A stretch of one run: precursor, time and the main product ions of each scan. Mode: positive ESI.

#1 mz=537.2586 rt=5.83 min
Small | 107.0847 281.1351 129.0534 120.0891 476.2270 124.0556 416.2055
Large | 123.0552 119.0850 135.0809

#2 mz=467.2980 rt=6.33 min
Large | 467.2982 465.2849

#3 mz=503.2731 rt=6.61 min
Small | 340.2911 339.2877 460.2542 176.9979
Large | 467.2971 468.3015 459.2515

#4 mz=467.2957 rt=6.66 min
Small | 313.2686 465.2750
Large | 467.2995

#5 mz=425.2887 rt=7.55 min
Small | 365.1985 281.1350 423.3107 129.0512 355.2112
Large | 425.2889

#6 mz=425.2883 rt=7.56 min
Small | 365.1930 281.1382 184.0508 366.1988 239.0479 355.2161 321.2169 423.3121 95.0864 313.2020 309.1281 303.1668 221.0391 339.2196
Large | 425.2888

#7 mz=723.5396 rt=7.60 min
Small | 322.2458 428.3076 423.3077
Large | 425.2893 321.2404 427.3003 426.2891

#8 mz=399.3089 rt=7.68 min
Small | 337.2081 343.2155 379.3092 133.9696
Large | 399.3094 355.2147

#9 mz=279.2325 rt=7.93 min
Small | 124.0521 137.0583 125.0577
Large | 279.2322

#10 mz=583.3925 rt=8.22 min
Small | 505.3334 447.2905 331.2068 558.0129 581.3832
Large | 583.3934

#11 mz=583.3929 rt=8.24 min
Small | 558.0197 389.2551 453.3232 385.1861
Large | 583.3934

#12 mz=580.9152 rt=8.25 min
Large | 453.3189 117.0912 447.2928

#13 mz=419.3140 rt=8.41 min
Small | 313.2065 375.1869 295.1982 349.2342 140.0722
Large | 419.3159 331.2170

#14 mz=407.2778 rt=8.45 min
Small | 136.0721 251.1808 266.1729 236.1621 192.1350 152.0693 221.1742 407.2784 108.0418 122.0580 127.0233 207.1523 113.0072 194.1159 95.0353 405.2139
Large | 250.1779 178.1203 164.1034 150.0886 81.0182 94.0260 206.1529

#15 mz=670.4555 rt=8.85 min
Small | 447.2949 505.3352
Large | 670.4575

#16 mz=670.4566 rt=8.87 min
Small | 447.2950 563.3800 389.2562 667.4390 505.3378 169.9888
Large | 670.4560

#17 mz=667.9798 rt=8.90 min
Large | 665.4301 311.2970 666.4432 447.2979 389.2487

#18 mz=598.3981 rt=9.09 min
Small | 312.9762
Large | 598.3992

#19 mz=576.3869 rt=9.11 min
Small | 537.3075 133.0862 573.4171 538.3162
Large | 576.3864

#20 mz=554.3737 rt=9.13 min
Small | 552.3290 551.3325 552.6353 550.6314 551.4001 552.3819 177.1125
Large | 554.3730 551.6382

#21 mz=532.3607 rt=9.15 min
Small | 177.1132 529.3877
Large | 532.3596

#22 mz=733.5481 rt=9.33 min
Small | 731.5790 731.4625
Large | 733.5468

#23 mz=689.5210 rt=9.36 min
Small | 689.2069
Large | 689.5200

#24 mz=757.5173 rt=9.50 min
Small | 175.1314
Large | 757.5227

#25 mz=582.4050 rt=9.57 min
Small | 299.1353
Large | 582.4048 558.0200

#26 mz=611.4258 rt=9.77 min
Small | 611.5252 610.4019
Large | 611.4268

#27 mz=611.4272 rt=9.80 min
Small | 610.4197
Large | 611.4270 611.9267

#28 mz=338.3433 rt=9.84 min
Large | 95.0859 135.1170 88.0764 149.1295 114.0908 81.0711 93.0696 83.0863 97.1061 128.1039 107.0855 218.8694 338.3457 121.1023 321.3122

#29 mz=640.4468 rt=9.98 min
Small | 639.4190
Large | 640.4463

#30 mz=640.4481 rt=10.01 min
Small | 639.4433
Large | 640.4443 640.9459

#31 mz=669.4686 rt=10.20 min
Small | 668.4545
Large | 669.4677

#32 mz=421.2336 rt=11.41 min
Small | 147.1176 344.6645 280.0783 115.9639 325.6565 271.1076 421.2339 279.0845 264.0474 345.1663 345.6582 191.1436 404.2058 146.9791 354.6777 342.0073 325.1480
Large | 352.6802 353.1810 353.6787 278.0796 354.1798 403.2020

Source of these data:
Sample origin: Mus musculus
MS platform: impact
Method: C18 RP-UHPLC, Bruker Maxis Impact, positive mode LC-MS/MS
